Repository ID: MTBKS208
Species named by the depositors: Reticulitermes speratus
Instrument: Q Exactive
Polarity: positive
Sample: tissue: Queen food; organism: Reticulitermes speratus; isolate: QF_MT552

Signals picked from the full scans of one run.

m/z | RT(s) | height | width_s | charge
287.1725 | 2885 | 4.6e4 | 13 | -
334.2218 | 2885 | 4.2e4 | 159 | -
838.7857 | 2890 | 4.9e4 | 31 | -
304.3024 | 2893 | 1.5e5 | 18 | -
614.1807 | 2893 | 7.4e4 | 71 | -
364.1965 | 2895 | 4.3e4 | 45 | -
304.1902 | 2899 | 1.4e5 | 18 | -
304.3123 | 2899 | 1.0e5 | 27 | -
304.1997 | 2900 | 1.2e5 | 13 | -
285.2064 | 2902 | 1.0e5 | 200 | -
304.2819 | 2906 | 9.6e4 | 40 | -
388.3421 | 2906 | 5.9e4 | 20 | -
273.1850 | 2906 | 5.6e4 | 28 | -
571.9055 | 2907 | 2.5e5 | 10 | -
378.9778 | 2907 | 1.6e5 | 7 | -
569.9060 | 2907 | 1.5e5 | 23 | -
304.3061 | 2907 | 1.4e5 | 23 | 1
470.8457 | 2907 | 1.1e5 | 22 | -
527.8591 | 2907 | 9.7e4 | 33 | -
251.1277 | 2907 | 5.9e4 | 12 | -
282.2214 | 2909 | 1.4e5 | 1452 | -
251.9810 | 2909 | 4.2e4 | 20 | -
304.3170 | 2911 | 7.1e4 | 37 | -
446.1205 | 2911 | 4.6e4 | 27 | -
878.8167 | 2914 | 9.6e4 | 9 | 1
852.8016 | 2914 | 9.1e4 | 7 | -
422.2901 | 2914 | 4.2e4 | 19 | -
904.8326 | 2916 | 1.6e5 | 7 | 1
410.2385 | 2916 | 4.8e4 | 11 | -
809.8153 | 2916 | 4.5e4 | 9 | -
287.2383 | 2918 | 1.1e5 | 127 | -
556.8556 | 2918 | 6.4e4 | 10 | -
553.8584 | 2918 | 5.3e4 | 12 | -
808.8119 | 2918 | 4.8e4 | 12 | -
267.1593 | 2918 | 4.7e4 | 81 | -
304.2717 | 2920 | 2.2e5 | 1052 | -
304.2925 | 2922 | 1.0e5 | 10 | -
304.2871 | 2922 | 5.8e4 | 13 | -
304.3103 | 2930 | 1.3e5 | 24 | -
304.1838 | 2931 | 9.6e4 | 22 | -
305.2324 | 2934 | 7.5e4 | 17 | -
304.2968 | 2935 | 1.2e5 | 23 | -
331.0018 | 2941 | 1.6e5 | 1262 | -
304.3044 | 2941 | 1.5e5 | 8 | 1
305.2692 | 2941 | 6.0e4 | 14 | -
287.2001 | 2941 | 5.5e4 | 42 | -
571.9052 | 2945 | 2.4e5 | 7 | 1
513.8430 | 2945 | 1.9e5 | 9 | -
569.9060 | 2945 | 1.5e5 | 10 | 1
470.8453 | 2945 | 1.4e5 | 9 | -
527.8594 | 2945 | 1.2e5 | 7 | -
633.9578 | 2945 | 8.3e4 | 14 | -
530.9033 | 2945 | 7.0e4 | 10 | -
615.9115 | 2945 | 7.0e4 | 11 | -
553.8591 | 2945 | 6.4e4 | 14 | -
531.8534 | 2945 | 6.3e4 | 17 | -
427.8149 | 2945 | 5.3e4 | 5 | -
530.8700 | 2945 | 5.3e4 | 13 | -
511.8724 | 2945 | 4.6e4 | 11 | -
550.8750 | 2945 | 4.3e4 | 17 | -
511.8471 | 2945 | 4.2e4 | 14 | -
451.8144 | 2945 | 4.2e4 | 12 | -
554.8685 | 2947 | 5.7e4 | 11 | -
438.3790 | 2949 | 5.2e4 | 109 | -
318.1542 | 2951 | 4.2e4 | 60 | -
304.2871 | 2952 | 5.1e4 | 64 | -
284.2951 | 2952 | 4.4e4 | 104 | -
418.0482 | 2952 | 4.2e4 | 335 | -
304.1884 | 2954 | 1.7e5 | 19 | -
304.2985 | 2954 | 1.4e5 | 26 | -
447.3473 | 2957 | 4.4e4 | 256 | -
384.3470 | 2959 | 4.4e4 | 17 | -
906.8488 | 2960 | 6.8e4 | 10 | -
304.3047 | 2965 | 1.6e5 | 20 | -
304.1993 | 2965 | 1.4e5 | 9 | -
304.2925 | 2967 | 7.9e4 | 22 | -
287.2733 | 2967 | 4.4e4 | 23 | -
305.2362 | 2972 | 6.4e4 | 12 | -
304.2250 | 2974 | 1.2e5 | 20 | -
305.2322 | 2974 | 8.6e4 | 23 | -
304.2631 | 2977 | 2.2e5 | 21 | -
287.2350 | 2977 | 8.0e4 | 54 | -
633.9581 | 2979 | 2.3e5 | 13 | -
304.1931 | 2983 | 1.6e5 | 24 | -
249.1847 | 2983 | 6.1e4 | 41 | -
304.1869 | 2988 | 1.7e5 | 19 | -
423.2749 | 2992 | 4.3e4 | 25 | -
287.2003 | 2994 | 5.1e4 | 16 | -
527.8592 | 2994 | 4.8e4 | 9 | -
290.2307 | 2994 | 4.6e4 | 56 | -
336.2379 | 3002 | 6.3e4 | 34 | -
304.3166 | 3005 | 7.3e4 | 13 | -
287.2084 | 3007 | 7.0e4 | 33 | -
304.3122 | 3010 | 1.7e5 | 15 | -
304.1796 | 3010 | 9.8e4 | 10 | -
550.2175 | 3010 | 4.6e4 | 34 | -
304.1988 | 3017 | 9.8e4 | 26 | -
265.1431 | 3017 | 4.6e4 | 28 | -
304.1929 | 3018 | 1.2e5 | 11 | -
569.9062 | 3018 | 8.8e4 | 17 | -
304.2926 | 3028 | 7.8e4 | 27 | -
394.3527 | 3033 | 4.4e4 | 29 | -
571.9055 | 3036 | 2.4e5 | 36 | 1
513.8430 | 3036 | 2.2e5 | 25 | -
569.9061 | 3036 | 1.7e5 | 21 | 1
470.8455 | 3036 | 1.4e5 | 23 | -
633.9575 | 3036 | 1.1e5 | 25 | -
527.8590 | 3036 | 1.1e5 | 23 | -
530.9033 | 3036 | 1.1e5 | 20 | -
554.8695 | 3036 | 8.9e4 | 27 | -
531.8535 | 3036 | 8.1e4 | 25 | -
530.8702 | 3036 | 7.2e4 | 21 | -
553.8589 | 3036 | 6.6e4 | 35 | -
451.8145 | 3036 | 5.9e4 | 10 | -
615.9117 | 3036 | 5.3e4 | 35 | -
511.8722 | 3036 | 4.7e4 | 41 | -
304.1844 | 3037 | 1.2e5 | 17 | -
287.2370 | 3037 | 1.1e5 | 79 | -
304.2249 | 3037 | 1.0e5 | 29 | -
254.2116 | 3037 | 8.3e4 | 171 | -
906.2588 | 3037 | 4.4e4 | 28 | -
363.1723 | 3037 | 4.3e4 | 10 | -
484.8980 | 3041 | 4.1e4 | 27 | -
287.1646 | 3041 | 4.1e4 | 38 | -
304.3072 | 3044 | 7.3e4 | 13 | -
472.8410 | 3044 | 4.9e4 | 25 | -
304.2871 | 3045 | 5.7e4 | 103 | -
385.2198 | 3045 | 4.7e4 | 163 | -
423.2750 | 3045 | 4.5e4 | 15 | -
239.1641 | 3050 | 5.4e4 | 106 | -
287.2737 | 3050 | 4.1e4 | 44 | -
304.2032 | 3056 | 5.7e4 | 14 | -
379.0134 | 3060 | 1.5e5 | 49 | -
304.2769 | 3060 | 1.1e5 | 690 | -
470.8456 | 3061 | 1.2e5 | 9 | -
530.8706 | 3061 | 6.1e4 | 9 | -
393.0656 | 3061 | 5.3e4 | 34 | -
304.1786 | 3065 | 7.5e4 | 39 | -
304.2981 | 3067 | 1.2e5 | 5 | -
304.2249 | 3067 | 1.2e5 | 33 | -
304.3126 | 3068 | 1.5e5 | 29 | -
357.3000 | 3073 | 9.9e4 | 766 | -
287.2003 | 3075 | 4.9e4 | 29 | -
246.1701 | 3076 | 6.5e4 | 14 | -
304.2999 | 3077 | 1.9e5 | 13 | -
304.1859 | 3077 | 1.6e5 | 12 | -
304.2015 | 3077 | 1.4e5 | 7 | -
305.2322 | 3077 | 1.0e5 | 531 | -
304.3158 | 3080 | 7.4e4 | 11 | -
361.9850 | 3082 | 4.3e4 | 139 | -
287.2003 | 3086 | 5.4e4 | 7 | -
304.2191 | 3091 | 2.5e5 | 980 | -
304.1940 | 3091 | 2.0e5 | 34 | -
305.2362 | 3092 | 8.2e4 | 52 | -
287.2084 | 3092 | 7.7e4 | 10 | -
555.8539 | 3094 | 1.9e5 | 10 | -
511.8722 | 3094 | 4.7e4 | 12 | -
341.1089 | 3094 | 4.6e4 | 28 | -
304.2923 | 3095 | 9.6e4 | 28 | -
304.3057 | 3099 | 1.9e5 | 25 | 1
287.2002 | 3103 | 5.7e4 | 9 | -
263.0539 | 3104 | 4.2e4 | 27 | -
304.3230 | 3106 | 4.2e4 | 37 | -
379.0135 | 3115 | 1.8e5 | 41 | -
304.2248 | 3115 | 9.8e4 | 17 | -
287.2002 | 3121 | 4.7e4 | 14 | -
223.0965 | 3124 | 1.5e5 | 1025 | -
304.3013 | 3124 | 6.8e4 | 8 | -
527.8592 | 3128 | 6.8e4 | 20 | -
451.8144 | 3128 | 4.4e4 | 41 | -
251.1642 | 3129 | 5.6e4 | 38 | -
283.2255 | 3129 | 5.1e4 | 52 | -
575.9037 | 3129 | 5.1e4 | 10 | -
290.2307 | 3129 | 4.3e4 | 87 | -
236.1129 | 3131 | 8.7e4 | 461 | -
304.3035 | 3132 | 1.4e5 | 11 | -
304.1785 | 3139 | 8.6e4 | 70 | -
526.4319 | 3139 | 4.2e4 | 43 | -
304.2976 | 3143 | 1.2e5 | 27 | -
321.2059 | 3143 | 6.8e4 | 49 | -
229.1434 | 3143 | 5.8e4 | 145 | -
251.2003 | 3147 | 6.0e4 | 47 | -
305.2689 | 3149 | 5.4e4 | 20 | -
304.1982 | 3154 | 1.2e5 | 14 | -
260.1493 | 3154 | 5.5e4 | 38 | -
304.3039 | 3159 | 1.9e5 | 7 | 1
304.2924 | 3163 | 1.0e5 | 8 | -
245.1747 | 3166 | 7.5e4 | 655 | -
287.2003 | 3166 | 5.6e4 | 77 | -
238.1883 | 3167 | 4.1e4 | 46 | -
304.1841 | 3169 | 1.1e5 | 9 | -
304.2994 | 3169 | 1.1e5 | 9 | -
511.8474 | 3171 | 4.7e4 | 31 | -
555.8539 | 3173 | 2.5e5 | 26 | 1
571.9054 | 3173 | 2.4e5 | 26 | 1
633.9579 | 3173 | 1.4e5 | 26 | -
569.9062 | 3173 | 1.4e5 | 26 | 1
338.3421 | 3175 | 1.0e5 | 631 | -
527.8593 | 3175 | 8.3e4 | 26 | -
513.8429 | 3176 | 2.2e5 | 28 | 1
